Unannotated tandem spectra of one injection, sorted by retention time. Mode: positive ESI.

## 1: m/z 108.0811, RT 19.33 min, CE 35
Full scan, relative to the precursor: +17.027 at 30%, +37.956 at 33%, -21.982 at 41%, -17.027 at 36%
53.9171 / 2
62.0753 / 2
88.1186 / 2
108.0812 / 100

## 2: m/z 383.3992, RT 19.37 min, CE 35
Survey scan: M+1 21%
62.0126 / 21
70.0546 / 16
72.9160 / 21
76.0741 / 19
92.9153 / 17
106.0088 / 19
124.1604 / 20
144.9277 / 23
160.0390 / 21
217.0011 / 41
217.0139 / 100
250.9315 / 22
379.8377 / 21

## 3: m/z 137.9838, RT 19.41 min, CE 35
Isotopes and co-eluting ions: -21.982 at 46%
64.0661 / 27
68.8806 / 29
95.0610 / 44
96.9579 / 100
101.0679 / 30
114.9683 / 39
126.8316 / 28

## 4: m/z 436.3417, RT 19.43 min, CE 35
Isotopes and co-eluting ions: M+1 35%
128.9537 / 100
149.0233 / 87
209.8161 / 38
227.0276 / 36
260.9236 / 35
283.1633 / 36

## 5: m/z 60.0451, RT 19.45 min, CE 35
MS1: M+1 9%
60.0452 / 100
60.0816 / 1

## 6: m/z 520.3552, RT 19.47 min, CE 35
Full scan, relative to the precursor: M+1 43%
73.0079 / 21
85.8834 / 22
111.0093 / 22
132.1743 / 21
159.0831 / 23
162.8163 / 23
215.8693 / 100
215.8824 / 81
251.0473 / 42
278.1341 / 26
328.8357 / 23
363.1725 / 80
379.9589 / 26
419.2340 / 33

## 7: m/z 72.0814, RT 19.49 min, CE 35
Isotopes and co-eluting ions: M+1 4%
55.0550 / 19
56.0503 / 1
57.0581 / 6
72.0815 / 100

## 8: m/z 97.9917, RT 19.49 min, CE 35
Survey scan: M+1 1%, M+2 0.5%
56.9656 / 100
74.9760 / 2

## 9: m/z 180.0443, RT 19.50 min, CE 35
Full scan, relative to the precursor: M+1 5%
56.9656 / 45
69.8812 / 2
83.0648 / 2
97.9918 / 17
116.0022 / 58
134.0126 / 100
138.0549 / 3
139.0182 / 4
152.0231 / 27
156.9870 / 28
157.0286 / 13
172.8850 / 2
174.9850 / 53
174.9974 / 10

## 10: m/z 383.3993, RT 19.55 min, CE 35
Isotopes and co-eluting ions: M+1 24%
72.8835 / 93
90.9287 / 72
127.1115 / 100
230.1859 / 77
285.3552 / 77
339.9483 / 76

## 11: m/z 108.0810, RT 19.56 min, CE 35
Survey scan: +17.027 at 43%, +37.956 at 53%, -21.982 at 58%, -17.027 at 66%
51.0470 / 2
54.9134 / 2
108.0812 / 100

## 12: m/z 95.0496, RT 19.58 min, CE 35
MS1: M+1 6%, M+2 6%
53.0393 / 2
53.9928 / 1
67.0549 / 3
72.0285 / 3
77.0393 / 1
77.0491 / 1
77.9925 / 3
81.0338 / 1
95.0496 / 100

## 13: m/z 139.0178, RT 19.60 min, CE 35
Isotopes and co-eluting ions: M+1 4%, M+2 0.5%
56.9656 / 100
68.0602 / 7
97.9919 / 15
116.0023 / 14
134.0127 / 17

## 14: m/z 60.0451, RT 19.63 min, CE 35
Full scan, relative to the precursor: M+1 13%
60.0452 / 100
60.0816 / 1

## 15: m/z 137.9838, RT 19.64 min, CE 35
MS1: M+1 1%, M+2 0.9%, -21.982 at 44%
75.9417 / 45
95.0607 / 75
96.9578 / 100
114.9682 / 55

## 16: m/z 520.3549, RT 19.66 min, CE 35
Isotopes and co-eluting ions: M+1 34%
54.9259 / 51
79.0929 / 53
139.8665 / 67
251.0475 / 89
251.7974 / 49
263.9071 / 49
303.7239 / 48
307.1093 / 98
310.1636 / 52
310.7335 / 49
363.1726 / 100
419.2339 / 91
475.2979 / 62
520.3538 / 61

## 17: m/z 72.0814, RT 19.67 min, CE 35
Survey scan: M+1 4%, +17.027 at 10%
53.0393 / 1
55.0550 / 19
56.0503 / 1
57.0581 / 7
72.0815 / 100

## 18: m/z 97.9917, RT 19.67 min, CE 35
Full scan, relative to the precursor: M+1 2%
56.9656 / 100
74.9760 / 2

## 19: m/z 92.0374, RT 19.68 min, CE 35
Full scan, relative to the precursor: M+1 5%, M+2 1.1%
52.0190 / 100
63.0097 / 15
64.2005 / 16
69.5709 / 21
75.7610 / 20
80.2078 / 21
81.0556 / 15
82.8063 / 19

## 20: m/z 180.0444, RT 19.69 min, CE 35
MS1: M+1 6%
56.9656 / 39
97.9918 / 16
116.0022 / 48
120.0808 / 3
134.0126 / 100
139.0181 / 5
139.1849 / 3
152.0231 / 26
154.9315 / 2
156.9869 / 34
157.0285 / 13
174.9849 / 62
174.9978 / 11
175.0389 / 2

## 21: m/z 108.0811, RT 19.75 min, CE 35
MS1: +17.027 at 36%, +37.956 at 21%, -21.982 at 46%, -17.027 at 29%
108.0367 / 2
108.0450 / 3
108.0559 / 13
108.0811 / 100

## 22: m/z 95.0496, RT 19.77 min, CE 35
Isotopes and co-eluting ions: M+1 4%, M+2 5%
53.0394 / 2
53.9981 / 1
67.0550 / 3
72.0285 / 3
77.0393 / 2
77.9925 / 3
81.0337 / 1
86.9342 / 1
95.0496 / 100

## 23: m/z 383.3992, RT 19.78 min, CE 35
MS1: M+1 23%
57.0559 / 92
63.9882 / 83
154.0241 / 100
211.1495 / 84
368.0866 / 93

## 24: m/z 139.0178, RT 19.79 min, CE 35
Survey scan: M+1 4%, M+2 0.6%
56.9656 / 100
97.9919 / 11
101.0509 / 7
116.0024 / 12
132.9807 / 8
134.0128 / 19

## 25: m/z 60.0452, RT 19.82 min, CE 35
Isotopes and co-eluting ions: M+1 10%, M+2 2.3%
60.0452 / 100
60.0816 / 1

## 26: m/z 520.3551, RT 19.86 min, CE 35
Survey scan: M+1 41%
63.9300 / 39
73.0811 / 34
78.9389 / 43
190.1186 / 34
196.1938 / 35
220.9464 / 100
251.0470 / 90
326.2781 / 37
363.1717 / 45
419.2349 / 84
462.0514 / 40
475.2974 / 48
477.1582 / 44
514.6590 / 33

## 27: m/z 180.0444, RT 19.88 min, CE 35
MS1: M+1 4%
56.9656 / 41
72.8932 / 2
87.0661 / 2
97.9918 / 19
116.0021 / 42
134.0125 / 100
139.0180 / 5
152.0231 / 25
156.9870 / 34
157.0287 / 13
174.9850 / 62
175.0394 / 3

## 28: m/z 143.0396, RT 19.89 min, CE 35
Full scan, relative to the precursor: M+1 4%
60.9585 / 3
72.0813 / 3
95.0498 / 4
97.0081 / 25
100.1124 / 6
102.0136 / 4
110.1040 / 3
120.0238 / 100
138.0342 / 12
143.0396 / 6

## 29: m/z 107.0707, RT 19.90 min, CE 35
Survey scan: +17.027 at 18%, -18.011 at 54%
82.8976 / 84
91.0548 / 100
92.1064 / 85

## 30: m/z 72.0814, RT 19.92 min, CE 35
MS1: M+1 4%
55.0550 / 20
56.0502 / 1
57.0581 / 7
72.0815 / 100

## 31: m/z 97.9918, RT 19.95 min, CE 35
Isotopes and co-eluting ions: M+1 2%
56.9656 / 100
74.9761 / 2

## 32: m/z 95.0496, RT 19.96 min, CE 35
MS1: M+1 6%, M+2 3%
53.0394 / 2
54.0346 / 1
67.0550 / 5
72.0286 / 4
77.0392 / 1
77.9926 / 4
81.0339 / 1
95.0497 / 100

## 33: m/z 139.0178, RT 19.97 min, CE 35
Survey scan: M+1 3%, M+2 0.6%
56.9656 / 100
73.0703 / 7
97.9917 / 12
116.0020 / 20
134.0123 / 24
134.1366 / 7

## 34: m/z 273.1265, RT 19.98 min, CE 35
63.9470 / 19
78.9375 / 19
83.8677 / 20
128.9535 / 100
173.9363 / 22
175.0473 / 19
186.9440 / 22
204.0676 / 21
218.7560 / 61
218.7688 / 48
226.9334 / 75
228.1958 / 21
244.9439 / 52
250.8821 / 27

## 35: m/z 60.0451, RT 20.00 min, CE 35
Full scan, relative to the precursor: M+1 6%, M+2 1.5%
60.0452 / 100
60.0815 / 1

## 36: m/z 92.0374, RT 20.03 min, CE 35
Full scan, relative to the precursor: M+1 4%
52.0189 / 100
59.0155 / 19
65.0267 / 32
79.0465 / 20
82.8759 / 18

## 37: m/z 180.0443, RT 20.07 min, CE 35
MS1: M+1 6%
51.0309 / 2
56.9656 / 36
72.9160 / 2
97.9918 / 17
100.0762 / 2
116.0022 / 47
134.0125 / 100
139.0182 / 4
152.0231 / 24
156.9332 / 3
156.9868 / 39
157.0284 / 16
174.9849 / 72
174.9977 / 14

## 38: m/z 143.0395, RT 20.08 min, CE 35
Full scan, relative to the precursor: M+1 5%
63.9652 / 3
72.0815 / 3
77.0880 / 2
78.9025 / 3
78.9982 / 3
95.0498 / 5
97.0081 / 18
100.1126 / 6
107.1041 / 3
115.0437 / 3
119.8989 / 2
120.0238 / 100
138.0344 / 13
143.0398 / 7

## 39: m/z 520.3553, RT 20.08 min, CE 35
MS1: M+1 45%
55.0395 / 24
57.0707 / 33
80.8865 / 25
82.0513 / 23
117.8985 / 28
177.8811 / 28
190.2371 / 28
227.0185 / 40
251.0468 / 100
307.1088 / 67
363.1725 / 80
419.2350 / 45
475.2961 / 57
520.3590 / 31

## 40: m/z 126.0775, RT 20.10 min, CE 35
85.0514 / 8
126.0777 / 100

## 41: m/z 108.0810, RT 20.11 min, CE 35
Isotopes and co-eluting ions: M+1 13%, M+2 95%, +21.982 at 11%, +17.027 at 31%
53.2334 / 2
61.5347 / 2
61.5819 / 3
63.2400 / 2
64.0714 / 2
69.4866 / 2
73.7916 / 2
80.6784 / 2
86.3251 / 2
89.3734 / 2
108.0812 / 100

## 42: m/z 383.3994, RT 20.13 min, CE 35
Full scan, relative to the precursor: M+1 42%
77.7467 / 73
114.7804 / 79
128.9536 / 100
174.5291 / 85
227.0054 / 74
339.4672 / 78
357.3223 / 79
357.5629 / 90

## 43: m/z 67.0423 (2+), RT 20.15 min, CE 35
53.1899 / 83
58.4542 / 81
67.0423 / 100
69.2253 / 76
72.5656 / 93
75.7225 / 83
79.2617 / 75
84.2665 / 81
85.1118 / 88
89.0145 / 82
89.7270 / 82
104.0815 / 75
107.5634 / 88
128.5834 / 75

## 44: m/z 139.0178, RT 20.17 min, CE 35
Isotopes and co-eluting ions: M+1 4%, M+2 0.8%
56.9656 / 100
63.9912 / 8
63.9992 / 7
85.9012 / 8
97.9919 / 13
103.8905 / 8
116.0023 / 22
134.0124 / 14

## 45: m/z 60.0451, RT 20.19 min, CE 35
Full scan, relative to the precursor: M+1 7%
60.0452 / 100
60.0815 / 1

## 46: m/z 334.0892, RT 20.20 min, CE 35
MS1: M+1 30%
128.9536 / 25
234.9952 / 7
246.0120 / 4
252.0400 / 4
270.0470 / 4
286.0424 / 8
288.0574 / 100
292.9041 / 9
304.0523 / 9
306.0681 / 79
310.9153 / 33
311.0424 / 5
311.0739 / 13
329.0845 / 5

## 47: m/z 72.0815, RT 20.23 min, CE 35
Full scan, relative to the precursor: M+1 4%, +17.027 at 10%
55.0550 / 21
57.0581 / 6
72.0815 / 100

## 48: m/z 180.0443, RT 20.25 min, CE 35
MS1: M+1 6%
54.0028 / 2
56.9656 / 40
97.9918 / 16
116.0022 / 47
134.0126 / 100
138.0551 / 3
139.0177 / 3
152.0231 / 25
156.9870 / 42
157.0287 / 12
174.9850 / 78

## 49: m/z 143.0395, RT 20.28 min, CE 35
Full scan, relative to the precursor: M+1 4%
57.0312 / 2
58.0799 / 2
60.9584 / 3
78.9978 / 3
84.9995 / 2
86.0298 / 2
87.0717 / 2
95.0498 / 4
97.0081 / 15
100.1127 / 7
120.0238 / 100
138.0341 / 12
143.0399 / 6

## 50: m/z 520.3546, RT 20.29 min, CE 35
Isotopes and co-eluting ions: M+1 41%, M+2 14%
52.9984 / 22
62.0807 / 23
92.9037 / 25
123.0256 / 23
238.2739 / 23
251.0471 / 63
279.0167 / 25
307.1094 / 56
363.1711 / 100
416.3147 / 26
419.2354 / 41
457.5590 / 25
475.2954 / 43
499.6054 / 26

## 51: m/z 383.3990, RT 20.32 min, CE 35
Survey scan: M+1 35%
124.8308 / 23
220.0332 / 100
331.4066 / 21
336.9422 / 21
357.2135 / 23

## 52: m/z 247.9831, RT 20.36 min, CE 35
57.0253 / 12
64.0308 / 13
68.9222 / 12
121.8545 / 12
128.9537 / 100
136.9501 / 18
154.9982 / 67
162.9289 / 30
173.0090 / 27
178.0141 / 78
180.9389 / 16
206.9344 / 44
224.9442 / 73
242.9546 / 14

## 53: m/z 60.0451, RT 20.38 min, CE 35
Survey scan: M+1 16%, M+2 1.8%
60.0452 / 100
60.0815 / 1

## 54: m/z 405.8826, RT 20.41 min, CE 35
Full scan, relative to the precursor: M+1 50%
54.9934 / 37
73.9118 / 36
107.8492 / 37
151.9982 / 33
218.0325 / 37
227.0052 / 38
246.0733 / 36
268.9088 / 83
282.1606 / 33
294.8882 / 100
320.8665 / 62
338.8766 / 70
356.9855 / 34
382.8670 / 63

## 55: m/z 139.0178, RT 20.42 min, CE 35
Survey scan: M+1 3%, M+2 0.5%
50.0476 / 9
56.9656 / 100
97.9919 / 16
98.0969 / 8
116.0024 / 18
134.0128 / 17

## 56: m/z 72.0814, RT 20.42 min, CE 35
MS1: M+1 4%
55.0551 / 18
56.0503 / 1
57.0581 / 6
72.0815 / 100

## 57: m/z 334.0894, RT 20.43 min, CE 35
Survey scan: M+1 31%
128.9537 / 31
153.1385 / 4
204.9014 / 5
222.9111 / 5
286.0418 / 8
288.0575 / 100
292.9041 / 5
304.0531 / 8
306.0681 / 75
308.8853 / 7
310.9154 / 27
311.0424 / 5
311.0740 / 13
329.0850 / 7

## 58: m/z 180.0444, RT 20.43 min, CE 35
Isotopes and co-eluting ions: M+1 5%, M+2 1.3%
56.9656 / 35
79.9131 / 2
86.8968 / 2
97.9918 / 17
116.0022 / 48
134.0126 / 100
138.0553 / 3
139.0180 / 5
152.0231 / 26
156.9869 / 37
157.0286 / 13
174.9849 / 74
174.9977 / 13

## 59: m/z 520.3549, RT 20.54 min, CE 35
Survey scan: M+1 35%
59.9219 / 33
82.9569 / 32
104.8544 / 30
134.0788 / 35
156.8483 / 33
169.1307 / 34
176.0303 / 32
176.7964 / 33
201.0886 / 37
251.0470 / 91
307.1097 / 73
363.1718 / 100
419.2339 / 89
475.2976 / 44

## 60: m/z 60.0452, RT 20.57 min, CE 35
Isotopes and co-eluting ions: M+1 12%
60.0452 / 100
60.0816 / 1

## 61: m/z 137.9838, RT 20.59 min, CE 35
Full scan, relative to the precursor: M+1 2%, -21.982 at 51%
96.9579 / 100
111.1125 / 45
114.9682 / 74

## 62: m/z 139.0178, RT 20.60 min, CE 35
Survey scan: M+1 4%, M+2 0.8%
51.9675 / 9
56.9656 / 100
63.8919 / 7
73.0434 / 7
73.0995 / 10
73.9651 / 8
97.9919 / 16
116.0021 / 21
134.0126 / 13

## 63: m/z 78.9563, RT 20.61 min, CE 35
51.2252 / 32
53.2403 / 44
53.4429 / 31
60.4456 / 35
61.0116 / 37
63.9985 / 46
72.3842 / 40
72.4171 / 32
78.9563 / 100

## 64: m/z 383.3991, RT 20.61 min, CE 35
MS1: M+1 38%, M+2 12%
55.0497 / 73
63.9855 / 75
108.1177 / 77
128.9538 / 87
193.1338 / 100
226.9134 / 79
345.3487 / 77

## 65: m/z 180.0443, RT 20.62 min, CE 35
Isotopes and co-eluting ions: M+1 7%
56.9656 / 39
74.9600 / 2
96.1291 / 2
97.9918 / 18
116.0021 / 47
120.0809 / 3
134.0126 / 100
139.0178 / 4
152.0230 / 25
156.9868 / 35
157.0287 / 11
174.9850 / 54
174.9975 / 9

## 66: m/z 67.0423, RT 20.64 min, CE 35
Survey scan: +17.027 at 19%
51.1923 / 71
52.4877 / 86
53.7439 / 69
63.2462 / 69
67.0423 / 100

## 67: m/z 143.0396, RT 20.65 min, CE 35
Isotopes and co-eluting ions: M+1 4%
60.9584 / 2
95.0497 / 4
97.0081 / 22
100.1125 / 8
120.0238 / 100
138.0343 / 13
143.0395 / 6

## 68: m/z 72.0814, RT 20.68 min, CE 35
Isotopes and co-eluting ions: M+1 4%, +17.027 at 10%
55.0550 / 19
56.0502 / 1
57.0581 / 7
72.0815 / 100

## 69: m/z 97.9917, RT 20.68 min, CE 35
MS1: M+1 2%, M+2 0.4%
56.9656 / 100
74.9760 / 2

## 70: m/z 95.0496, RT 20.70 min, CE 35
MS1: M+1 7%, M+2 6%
53.0394 / 3
67.0550 / 4
72.0285 / 2
76.9193 / 1
77.0394 / 1
77.9926 / 3
81.0339 / 1
95.0497 / 100

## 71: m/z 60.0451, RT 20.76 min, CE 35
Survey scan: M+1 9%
60.0452 / 100
60.0816 / 1

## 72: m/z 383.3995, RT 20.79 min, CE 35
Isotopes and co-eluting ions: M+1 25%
58.9505 / 18
61.9939 / 17
83.0860 / 24
128.9536 / 20
218.7750 / 100

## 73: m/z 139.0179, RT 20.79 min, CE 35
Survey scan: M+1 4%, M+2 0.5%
56.9656 / 100
97.9919 / 22
116.0023 / 20
134.0127 / 14

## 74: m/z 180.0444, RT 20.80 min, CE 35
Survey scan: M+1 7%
53.9530 / 3
56.9656 / 35
63.0259 / 2
67.0026 / 3
83.0073 / 3
97.9917 / 19
116.0022 / 44
120.0811 / 3
134.0126 / 100
152.0231 / 26
156.9870 / 44
157.0286 / 10
174.9850 / 77
174.9977 / 13

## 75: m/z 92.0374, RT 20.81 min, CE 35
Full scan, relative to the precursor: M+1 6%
52.0190 / 100
53.4608 / 20
57.0374 / 20
59.3933 / 18
66.5468 / 18
72.4149 / 22
72.5289 / 18
73.4779 / 19
78.9940 / 20
83.4422 / 17

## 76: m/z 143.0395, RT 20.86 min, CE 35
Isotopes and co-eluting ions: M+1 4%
57.9177 / 3
59.0675 / 3
60.9584 / 3
63.8848 / 2
77.8719 / 2
78.9954 / 3
78.9978 / 3
95.0498 / 5
97.0081 / 21
100.1124 / 7
120.0239 / 100
134.0810 / 2
138.0345 / 11
143.0397 / 7

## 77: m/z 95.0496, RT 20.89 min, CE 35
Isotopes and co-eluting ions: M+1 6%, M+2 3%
53.0394 / 4
67.0549 / 5
72.0285 / 3
77.0391 / 2
77.9926 / 2
81.0339 / 2
95.0496 / 100

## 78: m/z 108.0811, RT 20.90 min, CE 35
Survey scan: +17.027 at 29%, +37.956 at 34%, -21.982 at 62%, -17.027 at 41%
50.3140 / 3
63.2678 / 2
65.9120 / 2
66.5638 / 2
73.6666 / 3
75.4947 / 2
75.5058 / 2
86.3988 / 3
104.4542 / 2
108.0811 / 100

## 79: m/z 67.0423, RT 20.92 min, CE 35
50.8946 / 93
53.7670 / 100
59.1682 / 93
64.1772 / 85

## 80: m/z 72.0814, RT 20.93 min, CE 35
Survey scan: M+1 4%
55.0551 / 19
57.0581 / 7
72.0815 / 100

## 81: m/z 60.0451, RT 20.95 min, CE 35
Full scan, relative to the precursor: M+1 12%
60.0451 / 100
60.0816 / 1

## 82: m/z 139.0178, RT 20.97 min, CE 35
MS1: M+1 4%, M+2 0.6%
56.9656 / 100
70.0482 / 7
73.0506 / 7
73.0752 / 8
73.0776 / 8
81.9787 / 7
97.9916 / 12
116.0022 / 25
121.9429 / 8
134.0127 / 22

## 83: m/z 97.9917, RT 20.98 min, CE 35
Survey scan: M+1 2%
56.9656 / 100
74.9760 / 2

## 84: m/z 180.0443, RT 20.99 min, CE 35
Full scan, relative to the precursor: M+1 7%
56.9656 / 33
75.9693 / 3
97.9887 / 3
97.9917 / 16
103.9179 / 3
116.0022 / 45
134.0126 / 100
141.8524 / 3
152.0232 / 26
156.9869 / 46
157.0285 / 11
163.1324 / 3
174.9849 / 80
174.9975 / 15

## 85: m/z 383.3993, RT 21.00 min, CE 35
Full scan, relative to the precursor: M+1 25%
59.0252 / 44
66.9642 / 57
69.9348 / 51
219.8307 / 93
219.8429 / 100
332.1468 / 65

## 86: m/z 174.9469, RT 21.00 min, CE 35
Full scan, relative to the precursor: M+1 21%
54.9632 / 3
63.9481 / 3
69.9793 / 3
70.0658 / 4
76.9976 / 3
116.0707 / 3
131.1642 / 3
174.9470 / 100

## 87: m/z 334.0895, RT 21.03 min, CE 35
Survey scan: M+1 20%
128.9536 / 31
216.9850 / 5
225.1808 / 6
278.3011 / 5
286.0420 / 11
288.0577 / 100
292.9044 / 8
304.0529 / 7
306.0681 / 83
308.8862 / 5
310.9155 / 36
311.0434 / 5
311.0741 / 11
329.0851 / 7

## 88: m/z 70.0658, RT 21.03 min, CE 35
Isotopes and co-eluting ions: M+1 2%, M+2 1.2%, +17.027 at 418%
53.0394 / 10
68.0502 / 3
70.0659 / 100

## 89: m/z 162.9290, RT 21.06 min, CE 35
55.0550 / 4
57.0707 / 11
62.9825 / 10
83.0861 / 2
89.0603 / 16
101.0967 / 4
105.0340 / 8
107.0707 / 5
121.9578 / 2
136.9499 / 100
139.9681 / 1
154.9603 / 4
162.9291 / 15

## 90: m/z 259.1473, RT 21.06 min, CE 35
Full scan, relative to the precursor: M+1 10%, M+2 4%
111.9779 / 52
173.8078 / 55
195.1341 / 62
217.1590 / 100
217.9512 / 54

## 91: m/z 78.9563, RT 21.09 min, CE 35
52.7837 / 31
57.8908 / 33
61.0115 / 33
63.9984 / 100
66.5386 / 32
66.5656 / 34
67.8072 / 32
69.2423 / 29
69.3057 / 32
69.3079 / 32
78.9562 / 70

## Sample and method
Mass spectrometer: Q Exactive
Sample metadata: material: marine particulate matter on filter; method: HILIC positive mode DDA; dose: 90 nM; treatment: 13C7,15N-labelled homarine; time: 24 hours; setting: Puget Sound seawater, 8 m depth, summer; latitude and longitude as deposited: 48.15 N, 123.01 W
Study: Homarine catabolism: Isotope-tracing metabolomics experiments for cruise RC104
